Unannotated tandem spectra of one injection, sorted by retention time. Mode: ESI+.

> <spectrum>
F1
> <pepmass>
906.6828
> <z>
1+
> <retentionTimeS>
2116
117.0918  100%
175.1338  19%
115.0769  15%
100.0833  4%
233.1775  3%
101.0970  3%
118.0922  3%

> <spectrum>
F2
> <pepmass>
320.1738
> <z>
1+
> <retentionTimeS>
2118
100.0476  100%
125.0611  61%
219.1402  21%
121.0984  19%
197.1335  16%
123.0378  15%
149.0716  14%
127.0004  14%
153.0558  14%
140.0266  13%

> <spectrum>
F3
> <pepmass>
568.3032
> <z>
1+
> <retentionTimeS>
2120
100.0485  100%
184.0728  20%
124.9992  9%
101.0526  8%
143.0730  5%
109.1013  4%
287.1487  4%
233.1362  4%
145.0993  3%
263.1407  3%

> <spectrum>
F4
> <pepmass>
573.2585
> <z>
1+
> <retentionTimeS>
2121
573.2573  100%
343.1386  32%
501.2352  14%
502.2386  5%
344.1422  5%
271.1167  5%
325.1260  3%
135.0789  2%
253.1117  2%
503.2292  2%

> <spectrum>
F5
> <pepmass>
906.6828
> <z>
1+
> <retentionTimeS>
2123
117.0911  100%
175.1365  21%
115.0773  21%
101.0979  12%
233.1784  10%
283.0276  7%
118.0986  5%
367.3517  5%
116.0824  5%
245.1243  4%

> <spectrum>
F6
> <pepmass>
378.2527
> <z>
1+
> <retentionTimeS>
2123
111.0090  100%
139.0030  84%
129.0191  81%
107.0828  15%
130.0204  13%
103.0445  10%
102.0923  10%
140.0072  8%
180.9747  6%
145.0134  5%

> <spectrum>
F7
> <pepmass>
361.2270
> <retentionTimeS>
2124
111.0087  100%
129.0179  53%
139.0028  34%
112.0085  12%
116.0262  7%
173.0074  7%
113.0213  6%
171.1078  5%
116.9435  5%
125.1078  5%

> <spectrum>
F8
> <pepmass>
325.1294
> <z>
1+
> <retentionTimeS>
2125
123.0825  100%
119.0945  97%
120.9478  93%
141.0759  79%
121.1053  79%
107.0826  65%
251.1088  65%
203.0918  63%
105.0436  54%
181.0876  50%

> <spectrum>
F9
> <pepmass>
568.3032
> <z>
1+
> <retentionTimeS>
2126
100.0482  100%
184.0758  27%
101.0512  12%
125.0021  10%
109.1008  7%
107.0858  5%
149.1325  4%
143.1021  4%
104.1060  4%
117.0521  3%

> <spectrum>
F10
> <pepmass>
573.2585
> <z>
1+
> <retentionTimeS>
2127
573.2579  100%
343.1387  31%
501.2374  11%
344.1482  5%
271.1175  3%
325.1298  2%
485.2021  2%
253.1097  2%
502.2452  2%
121.1032  2%

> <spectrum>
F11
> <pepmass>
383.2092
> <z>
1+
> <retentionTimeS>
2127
105.0676  100%
129.0686  83%
117.0680  83%
107.0494  75%
108.0830  73%
196.0261  52%
109.0998  51%
255.1344  48%
145.0596  48%
115.0381  48%

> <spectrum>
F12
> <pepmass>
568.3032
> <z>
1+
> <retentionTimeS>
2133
100.0491  100%
184.0753  25%
104.1065  7%
125.0005  6%
101.0544  5%
293.1953  4%
195.0833  4%
259.1558  4%
109.1010  4%
187.1161  3%

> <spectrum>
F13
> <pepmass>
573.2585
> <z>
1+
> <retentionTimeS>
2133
573.2566  100%
343.1379  31%
501.2320  15%
502.2426  5%
344.1404  4%
271.1163  3%
325.1287  2%
503.2391  2%
109.1025  1%
137.0972  1%

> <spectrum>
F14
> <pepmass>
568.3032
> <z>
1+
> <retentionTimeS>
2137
100.0484  100%
184.0755  17%
101.0522  10%
104.1095  10%
227.2014  7%
125.0036  4%
109.1031  4%
107.0838  4%

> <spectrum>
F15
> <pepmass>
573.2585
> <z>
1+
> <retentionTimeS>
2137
573.2585  100%
343.1395  29%
501.2374  12%
502.2377  4%
271.1189  4%
325.1284  4%
344.1476  3%
485.2071  2%
253.1038  2%
345.1530  2%

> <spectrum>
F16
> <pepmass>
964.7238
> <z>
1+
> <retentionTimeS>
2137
117.0918  100%
175.1339  27%
115.0777  11%
233.1766  11%
118.0973  5%
157.1290  5%
964.7238  4%
309.2754  4%
176.1353  4%

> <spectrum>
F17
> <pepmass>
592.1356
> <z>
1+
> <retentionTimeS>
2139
575.1064  100%
576.1092  44%
481.0624  25%
419.1100  21%
325.1302  16%
420.1135  12%
310.9887  9%
343.0780  9%
577.1179  8%
307.0541  7%

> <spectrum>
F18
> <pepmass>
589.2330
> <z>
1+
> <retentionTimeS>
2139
575.1053  100%
481.0675  27%
419.1092  18%
405.0279  11%
325.1288  10%
576.1096  8%
307.0542  8%
387.0237  8%
233.0416  7%
310.9883  7%

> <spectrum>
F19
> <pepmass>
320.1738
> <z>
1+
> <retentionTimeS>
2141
100.0496  100%
108.0418  41%
125.0593  40%
109.0469  37%
132.0833  35%
109.0959  34%
207.1200  32%
165.0667  32%
310.1991  32%
133.9952  32%

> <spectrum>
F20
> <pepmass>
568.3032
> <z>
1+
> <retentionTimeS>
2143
100.0482  100%
227.2009  10%
184.0744  8%
101.0519  7%
104.1107  6%
187.1146  5%
109.1025  4%
143.0731  3%
129.0350  3%

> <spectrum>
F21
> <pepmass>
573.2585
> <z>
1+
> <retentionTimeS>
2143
573.2552  100%
343.1384  33%
501.2353  14%
344.1413  6%
271.1164  4%
502.2350  3%
325.1239  2%
485.2054  2%
133.0954  1%
253.1095  1%

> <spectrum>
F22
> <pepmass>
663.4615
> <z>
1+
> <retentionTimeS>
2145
495.2696  100%
439.2065  60%
383.1432  40%
496.2734  33%
440.2117  25%
311.3001  25%
323.2669  22%
384.1456  18%
117.0900  17%
327.0802  16%

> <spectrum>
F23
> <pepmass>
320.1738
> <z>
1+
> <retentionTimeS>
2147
100.0464  100%
119.0840  49%
105.0707  46%
135.1050  44%
112.9736  42%
131.0463  40%
133.0141  36%
101.0566  35%
108.9639  30%
177.1056  27%

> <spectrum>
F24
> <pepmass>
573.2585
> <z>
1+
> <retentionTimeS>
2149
573.2574  100%
343.1389  32%
501.2350  15%
502.2359  4%
344.1422  4%
325.1317  4%
271.1208  3%
109.1008  3%
503.2427  2%
197.1365  1%

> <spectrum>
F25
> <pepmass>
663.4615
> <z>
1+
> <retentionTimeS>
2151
495.2727  100%
439.2061  88%
311.2943  56%
440.2095  28%
383.1387  24%
117.0921  24%
496.2682  23%
327.0799  21%
323.2643  16%
309.2807  14%

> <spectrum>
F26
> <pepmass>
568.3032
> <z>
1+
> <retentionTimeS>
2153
100.0485  100%
101.0543  11%
184.0783  10%
187.1135  4%
133.0959  4%
109.1008  4%
105.0684  3%
326.1312  3%
119.0878  3%

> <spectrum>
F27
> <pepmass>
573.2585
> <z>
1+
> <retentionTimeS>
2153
573.2583  100%
343.1399  32%
501.2349  15%
344.1426  6%
271.1207  5%
325.1266  3%
109.1011  2%
485.2016  2%
502.2413  2%
161.1356  1%

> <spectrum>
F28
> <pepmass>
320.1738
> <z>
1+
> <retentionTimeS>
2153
100.0492  100%
101.0515  18%
105.0743  16%
125.0584  15%
115.0563  11%
123.0833  10%
204.8145  9%
181.1183  9%
153.0564  9%
151.0432  9%

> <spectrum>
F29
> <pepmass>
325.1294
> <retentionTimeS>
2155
222.1749  100%
161.9837  73%
202.0774  67%
185.1441  65%
263.0942  60%
156.0905  55%
140.9169  49%
142.0674  48%
106.0711  45%
137.0948  44%

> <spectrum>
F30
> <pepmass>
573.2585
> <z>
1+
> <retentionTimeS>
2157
573.2578  100%
343.1385  29%
501.2336  11%
271.1189  6%
344.1437  5%
502.2413  3%
345.1486  3%
109.1025  2%
325.1298  2%
253.1092  2%

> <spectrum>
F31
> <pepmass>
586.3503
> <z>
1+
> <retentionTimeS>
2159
293.1913  100%
239.1795  31%
265.1856  26%
213.1286  21%
275.1794  19%
100.0475  16%
251.1447  16%
294.1957  16%
197.1354  15%
107.0870  14%

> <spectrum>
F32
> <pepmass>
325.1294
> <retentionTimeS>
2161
170.8730  100%
181.0900  92%
142.9476  91%
107.0889  85%
123.0464  82%
110.0980  77%
135.1059  62%
209.0981  60%
131.0827  58%
169.0990  56%

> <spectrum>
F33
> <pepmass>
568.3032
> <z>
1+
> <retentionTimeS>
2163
100.0482  100%
101.0505  13%
143.0708  4%
121.1032  3%

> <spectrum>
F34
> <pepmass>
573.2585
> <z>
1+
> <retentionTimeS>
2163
573.2577  100%
343.1390  31%
501.2370  16%
344.1424  5%
271.1160  4%
325.1284  3%
502.2446  2%
485.2061  2%
253.1105  1%
147.1086  1%

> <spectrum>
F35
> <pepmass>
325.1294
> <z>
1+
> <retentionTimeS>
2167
121.0993  100%
109.1042  90%
111.0820  60%
157.0937  49%
138.1007  47%
120.9932  46%
133.0580  45%
159.1109  38%
119.0959  38%
123.0273  38%

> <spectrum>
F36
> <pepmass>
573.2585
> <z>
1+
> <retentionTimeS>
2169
573.2572  100%
343.1387  27%
501.2353  14%
344.1425  5%
502.2413  5%
271.1187  4%
325.1314  3%
253.1056  2%
485.2056  2%
109.1011  2%

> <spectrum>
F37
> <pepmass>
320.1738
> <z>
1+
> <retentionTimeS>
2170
100.0485  100%
131.0452  39%
121.1019  30%
161.0883  27%
145.0185  18%
117.0025  17%
133.0426  16%
107.0830  15%
235.1603  14%
200.9208  12%

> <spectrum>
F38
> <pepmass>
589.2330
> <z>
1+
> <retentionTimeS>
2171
309.2823  100%
107.0858  23%
119.0875  17%
307.2676  17%
153.0518  16%
325.2200  14%
109.1026  13%
325.1294  13%
269.1921  12%
123.1163  12%

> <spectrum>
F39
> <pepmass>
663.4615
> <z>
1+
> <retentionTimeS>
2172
495.2675  100%
439.2079  67%
311.2978  51%
383.1430  41%
496.2723  32%
327.0817  30%
440.2062  27%
384.1457  18%
309.2787  17%
497.2820  13%

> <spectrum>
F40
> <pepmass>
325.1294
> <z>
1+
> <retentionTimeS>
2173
127.0053  100%
123.0440  91%
135.0992  61%
166.0680  60%
111.0800  54%
142.9453  44%
105.0694  42%
153.1402  36%
155.0788  35%
115.0227  30%

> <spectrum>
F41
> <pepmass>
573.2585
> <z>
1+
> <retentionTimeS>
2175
573.2587  100%
343.1389  29%
501.2345  15%
344.1411  7%
502.2408  4%
271.1181  4%
325.1314  2%
253.1087  2%
485.2079  2%
109.1008  2%

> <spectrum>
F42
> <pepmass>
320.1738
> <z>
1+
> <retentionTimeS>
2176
100.0494  100%
107.0479  27%
111.0307  24%
254.0469  22%
198.0929  21%
184.0850  20%
131.0874  18%
168.0549  18%
143.0689  18%
112.9928  17%

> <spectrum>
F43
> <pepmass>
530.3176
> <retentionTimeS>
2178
221.1345  100%
179.0863  22%
222.1369  17%
223.1155  15%
247.1506  8%
180.0922  5%
105.0006  4%
205.1057  3%

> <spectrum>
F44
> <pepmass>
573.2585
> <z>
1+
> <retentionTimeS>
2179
573.2574  100%
343.1385  29%
501.2351  12%
271.1180  5%
325.1235  4%
502.2355  4%
344.1422  3%
109.1017  3%
253.1040  2%
485.2013  2%

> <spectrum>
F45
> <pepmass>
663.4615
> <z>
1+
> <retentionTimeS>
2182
495.2700  100%
439.2070  91%
311.2956  52%
383.1452  44%
496.2708  43%
440.2162  31%
283.2677  14%
309.2826  13%
328.0812  11%
109.1014  11%

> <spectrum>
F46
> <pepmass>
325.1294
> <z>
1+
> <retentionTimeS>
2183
194.1087  100%
107.0864  80%
109.0898  80%
109.0343  72%
153.0167  67%
283.2291  66%
165.0754  63%
108.0713  55%
101.0699  52%
225.0736  51%

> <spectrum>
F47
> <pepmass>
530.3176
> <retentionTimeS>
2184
221.1346  100%
179.0868  28%
222.1358  18%
223.1147  17%
181.1002  9%
247.1517  7%
265.1536  5%
180.0928  4%
205.1027  4%
123.0842  4%

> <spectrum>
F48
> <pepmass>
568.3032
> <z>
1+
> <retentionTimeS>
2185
100.0483  100%
101.0521  14%
143.0717  5%
325.1319  5%

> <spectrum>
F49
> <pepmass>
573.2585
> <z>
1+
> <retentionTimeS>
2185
573.2571  100%
343.1390  26%
501.2392  13%
271.1158  4%
502.2409  4%
344.1430  4%
325.1275  3%
253.1094  2%
485.2056  2%
457.2065  1%

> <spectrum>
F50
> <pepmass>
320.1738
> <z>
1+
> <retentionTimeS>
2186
100.0468  100%
137.1003  29%
235.0297  27%
111.0798  26%
167.0862  25%
133.0321  21%
111.0307  20%
135.1233  18%
157.0992  17%
200.1012  16%

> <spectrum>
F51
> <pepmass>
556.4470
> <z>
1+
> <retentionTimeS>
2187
123.1201  100%
107.0863  69%
283.2626  68%
119.0836  56%
291.1082  53%
133.0875  52%
109.0991  49%
191.1807  48%
271.1620  45%
102.0660  43%

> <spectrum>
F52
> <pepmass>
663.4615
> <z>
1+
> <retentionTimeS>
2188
495.2684  100%
439.2061  97%
383.1429  69%
311.2960  39%
496.2754  38%
327.0807  24%
440.2078  20%
663.4711  12%
367.3573  12%
309.2801  12%

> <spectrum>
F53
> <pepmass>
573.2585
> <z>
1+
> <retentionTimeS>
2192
573.2567  100%
343.1389  33%
501.2366  10%
271.1173  6%
344.1414  5%
502.2402  3%
325.1342  3%
253.1053  3%
109.1016  2%
485.2034  1%

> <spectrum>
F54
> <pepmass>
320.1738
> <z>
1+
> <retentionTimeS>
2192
100.0483  100%
123.1069  25%
107.0839  24%
101.0456  21%
148.0789  20%
181.0941  13%
123.9949  12%
176.0508  12%
137.1354  11%
102.0913  11%

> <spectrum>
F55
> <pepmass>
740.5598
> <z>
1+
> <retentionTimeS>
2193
309.2820  100%
310.2856  23%
133.0878  11%
311.2928  5%
109.0998  4%

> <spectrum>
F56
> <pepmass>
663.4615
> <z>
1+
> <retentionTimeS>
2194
495.2701  100%
439.2077  84%
311.2955  50%
383.1432  50%
496.2742  31%
440.2136  27%
327.0792  20%
283.2685  13%
367.3653  11%
325.1265  10%

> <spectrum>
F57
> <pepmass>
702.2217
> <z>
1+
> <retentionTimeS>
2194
267.0006  100%
281.0543  94%
341.0197  85%
355.0696  60%
207.0338  49%
147.0672  47%
268.0011  31%
223.0668  26%
342.0209  25%
282.0529  21%

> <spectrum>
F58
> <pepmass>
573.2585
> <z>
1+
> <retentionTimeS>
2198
573.2568  100%
343.1398  27%
501.2354  14%
344.1450  5%
271.1223  4%
325.1275  2%
502.2367  2%
253.1080  2%
121.1039  1%
109.1032  1%

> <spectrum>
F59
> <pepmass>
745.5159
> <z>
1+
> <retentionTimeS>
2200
745.5153  100%
109.1027  2%
465.3683  1%
124.0737  1%
325.1371  1%
309.2868  1%
453.3814  1%
199.1087  1%
123.1164  1%
591.3372  1%

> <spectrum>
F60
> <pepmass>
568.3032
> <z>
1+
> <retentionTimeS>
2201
100.0487  100%
101.0502  11%
109.1006  7%
121.1020  5%
326.1336  4%
135.1149  4%
187.1123  4%

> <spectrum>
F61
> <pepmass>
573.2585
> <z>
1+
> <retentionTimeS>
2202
573.2577  100%
343.1393  32%
501.2367  14%
344.1444  4%
271.1175  4%
502.2419  3%
325.1283  2%
485.2104  2%
413.1762  1%
253.1092  1%

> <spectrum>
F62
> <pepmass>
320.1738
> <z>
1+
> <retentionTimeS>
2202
100.0492  100%
119.0882  63%
125.0589  36%
111.0793  35%
185.1318  32%
105.0656  30%
148.9902  27%
202.9700  24%
106.0624  24%
108.0672  24%

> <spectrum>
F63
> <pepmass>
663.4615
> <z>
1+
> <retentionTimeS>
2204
495.2699  100%
439.2080  77%
311.2963  65%
383.1428  63%
496.2758  54%
367.3580  42%
440.2134  41%
327.0825  28%
309.2882  17%
310.2876  14%

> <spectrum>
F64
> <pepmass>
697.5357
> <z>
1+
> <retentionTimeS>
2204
310.2852  100%
309.2815  89%
311.2923  20%
133.0869  8%
199.1343  8%
312.3013  6%
121.1018  4%

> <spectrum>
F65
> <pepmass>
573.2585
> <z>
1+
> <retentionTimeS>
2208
573.2581  100%
343.1411  31%
501.2368  12%
344.1429  4%
271.1169  4%
502.2397  4%
325.1316  2%
485.1958  2%
345.1460  2%
251.1286  1%

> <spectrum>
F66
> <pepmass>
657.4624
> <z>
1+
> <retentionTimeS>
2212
657.4617  100%
375.2003  2%
133.0877  1%
325.1262  1%
199.1322  1%
135.1229  1%
109.1024  1%
173.0637  1%
235.1467  1%
101.0626  1%

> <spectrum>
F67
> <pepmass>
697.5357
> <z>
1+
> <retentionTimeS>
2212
310.2853  100%
309.2814  80%
311.2958  16%
133.0855  15%
312.3001  6%
110.1038  4%
111.1160  3%
109.1014  3%

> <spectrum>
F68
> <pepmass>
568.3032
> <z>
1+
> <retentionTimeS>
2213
100.0490  100%
101.0525  13%
109.1026  7%
133.0900  5%
127.0666  4%
199.1419  3%
117.0562  3%

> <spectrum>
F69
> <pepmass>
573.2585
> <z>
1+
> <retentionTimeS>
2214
573.2568  100%
343.1394  38%
501.2363  15%
344.1391  6%
271.1172  4%
502.2441  3%
325.1304  3%
485.2031  2%
345.1421  1%
122.0598  1%

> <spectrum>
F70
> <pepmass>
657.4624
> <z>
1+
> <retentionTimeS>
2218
657.4602  100%
375.2048  3%
109.0981  1%
133.0911  1%
101.0572  1%
230.9652  1%
261.1208  1%
305.1422  1%

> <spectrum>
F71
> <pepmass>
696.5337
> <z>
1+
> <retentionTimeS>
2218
309.2811  100%
310.2857  23%
311.2965  19%
133.0880  5%
312.3029  4%

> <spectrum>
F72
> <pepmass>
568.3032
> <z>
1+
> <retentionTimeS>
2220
100.0486  100%
101.0511  11%
133.0860  5%
187.1095  5%
311.2949  5%
109.1024  4%
199.1325  4%
325.1290  4%
121.1013  3%
100.1333  3%

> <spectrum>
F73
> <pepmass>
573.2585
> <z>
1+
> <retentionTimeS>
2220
573.2562  100%
343.1397  28%
501.2348  12%
344.1390  6%
502.2343  5%
271.1185  4%
253.1061  3%
325.1292  3%
485.1987  2%
279.2002  2%

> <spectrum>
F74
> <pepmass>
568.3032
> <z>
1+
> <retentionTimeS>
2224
100.0476  100%
101.0513  8%
133.0895  5%
111.0814  4%
143.0752  3%
287.1528  3%

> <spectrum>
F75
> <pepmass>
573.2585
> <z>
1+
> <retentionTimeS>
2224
573.2576  100%
343.1377  25%
501.2326  17%
502.2357  5%
271.1207  5%
344.1447  4%
253.1098  3%
325.1307  2%
485.2004  2%
123.1165  2%

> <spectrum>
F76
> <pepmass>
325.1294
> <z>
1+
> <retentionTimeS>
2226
109.0985  100%
107.0396  55%
126.0956  53%
142.9427  53%
100.0477  52%
139.9190  51%
159.0650  51%
103.0336  48%
163.0369  47%
212.1314  44%

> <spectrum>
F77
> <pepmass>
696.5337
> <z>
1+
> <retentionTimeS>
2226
309.2818  100%
311.2982  44%
310.2853  23%
312.3034  9%
133.0902  7%
109.1025  4%

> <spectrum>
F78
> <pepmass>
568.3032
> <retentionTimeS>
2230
100.0484  100%
287.1517  11%
101.0531  6%
261.1279  4%
215.1314  4%
133.0856  4%
187.1127  3%
143.0699  3%
173.0694  3%
213.7883  3%

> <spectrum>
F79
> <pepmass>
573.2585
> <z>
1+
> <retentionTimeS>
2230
573.2565  100%
343.1383  30%
501.2358  16%
344.1429  5%
502.2408  5%
271.1177  4%
325.1286  3%
133.0912  2%
123.0807  1%
485.2112  1%

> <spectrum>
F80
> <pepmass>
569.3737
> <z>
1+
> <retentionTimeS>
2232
100.0478  100%
343.1377  16%
287.1497  15%
501.2333  10%
101.0561  8%
325.1210  4%
271.1126  3%
135.1190  3%
166.0688  3%

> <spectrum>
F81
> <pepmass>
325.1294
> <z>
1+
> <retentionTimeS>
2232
108.9601  100%
170.8654  91%
128.9454  73%
109.1019  71%
124.9399  68%
111.0358  63%
193.1028  61%
139.9101  56%
154.8645  52%
140.9742  49%

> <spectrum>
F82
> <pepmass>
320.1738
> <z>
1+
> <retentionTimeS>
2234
100.0482  100%
149.0227  74%
107.0818  27%
163.1482  24%
101.0558  23%
109.0447  21%
218.9088  19%
188.9274  17%
129.0699  16%
131.0319  15%

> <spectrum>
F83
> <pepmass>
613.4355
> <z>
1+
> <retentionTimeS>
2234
613.4340  100%
109.1017  2%
121.1003  2%
331.1707  2%
171.1149  2%
196.9775  2%
115.0795  2%
281.0416  2%
233.1412  2%
570.4226  1%

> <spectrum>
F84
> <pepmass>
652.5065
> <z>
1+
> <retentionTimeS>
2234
309.2813  100%
310.2844  21%
311.2941  19%
133.0895  5%
312.2996  3%

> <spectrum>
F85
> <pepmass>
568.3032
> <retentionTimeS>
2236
100.0485  100%
101.0489  22%
287.1501  18%
143.0721  11%
223.1017  6%
147.0831  5%
215.1304  5%
312.2918  5%
359.1761  5%
107.0865  4%

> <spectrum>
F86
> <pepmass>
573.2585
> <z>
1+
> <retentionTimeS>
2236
573.2582  100%
343.1378  31%
501.2328  18%
271.1179  4%
344.1455  4%
502.2386  3%
253.1102  3%
325.1281  3%
413.1769  2%
115.0761  1%

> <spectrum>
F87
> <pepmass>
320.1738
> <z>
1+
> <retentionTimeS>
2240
100.0475  100%
109.0778  48%
124.9422  45%
109.0993  42%
192.0944  41%
122.9732  38%
149.0242  35%
121.0269  35%
177.9653  32%
171.0580  30%

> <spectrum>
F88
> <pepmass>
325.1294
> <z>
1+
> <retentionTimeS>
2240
170.8687  100%
182.9981  74%
140.9174  72%
133.0988  69%
171.8586  66%
111.0246  57%
141.0726  54%
109.9623  52%
110.9769  49%
116.0004  46%

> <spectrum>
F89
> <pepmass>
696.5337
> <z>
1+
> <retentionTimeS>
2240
309.2824  100%
311.2983  38%
310.2849  24%
312.3015  8%
133.0862  5%

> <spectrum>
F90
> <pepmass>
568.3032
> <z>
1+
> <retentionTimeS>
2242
100.0486  100%
101.0559  11%
287.1504  4%
123.0798  3%

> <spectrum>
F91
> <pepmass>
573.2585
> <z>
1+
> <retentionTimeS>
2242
573.2573  100%
343.1405  26%
501.2345  13%
344.1484  6%
271.1155  5%
123.0442  4%
502.2447  4%
345.1405  2%
111.0389  2%
485.2023  2%

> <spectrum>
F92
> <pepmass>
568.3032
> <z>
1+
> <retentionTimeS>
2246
100.0484  100%
101.0527  10%
143.0727  6%
117.0576  6%

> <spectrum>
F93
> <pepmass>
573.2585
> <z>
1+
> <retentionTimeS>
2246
573.2571  100%
343.1361  33%
501.2326  15%
344.1424  7%
502.2319  4%
253.1101  3%
325.1238  3%
485.1995  2%
529.2258  2%
271.1205  2%

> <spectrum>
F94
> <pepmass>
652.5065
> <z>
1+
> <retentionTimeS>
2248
309.2809  100%
310.2836  37%
311.2979  31%
312.2968  8%
133.0845  4%
137.1366  3%
109.0996  3%

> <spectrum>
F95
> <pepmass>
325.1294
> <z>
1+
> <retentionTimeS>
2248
109.0315  100%
127.8748  90%
124.9851  82%
171.8629  72%
172.8590  71%
100.9369  66%
181.9169  53%
209.9715  50%
121.8627  49%
170.8732  45%

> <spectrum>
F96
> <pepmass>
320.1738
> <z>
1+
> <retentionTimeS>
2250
100.0478  100%
107.0842  40%
198.1255  35%
178.9185  26%
154.0757  25%
109.0585  22%
196.9034  22%
125.0611  21%
164.9104  21%
113.9605  20%

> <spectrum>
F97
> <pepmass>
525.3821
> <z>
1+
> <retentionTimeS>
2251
525.3837  100%
109.1016  10%
187.1185  8%
277.1829  8%
125.0921  6%
173.0621  6%
428.1499  6%
410.1602  6%
123.0366  6%
145.0996  6%

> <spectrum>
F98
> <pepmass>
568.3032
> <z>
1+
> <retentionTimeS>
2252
100.0473  100%
143.0714  7%
101.0500  7%
133.0859  4%
103.0717  4%
173.0624  4%
405.1979  3%
365.1479  3%
163.0091  3%

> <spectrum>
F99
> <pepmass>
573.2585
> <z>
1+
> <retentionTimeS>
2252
573.2560  100%
343.1388  46%
501.2337  15%
271.1154  9%
296.8454  4%
178.0765  4%
344.1436  4%
502.2372  3%
105.0720  3%
100.0421  3%

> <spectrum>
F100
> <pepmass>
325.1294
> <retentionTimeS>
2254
171.8675  100%
147.0744  94%
126.8802  89%
196.9634  80%
129.0188  71%
170.8679  68%
204.9033  61%
169.1003  56%
146.9890  55%
151.0170  54%

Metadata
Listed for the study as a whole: Human, Rat, Mouse, Monkey
Mass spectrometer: 6530 QTOF/MS
Material: liver microsomes
Time: 4 h
Data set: sildenafil citrate in vitro metabolism data at human, rat, mouse, monkey, dog microsome
MassIVE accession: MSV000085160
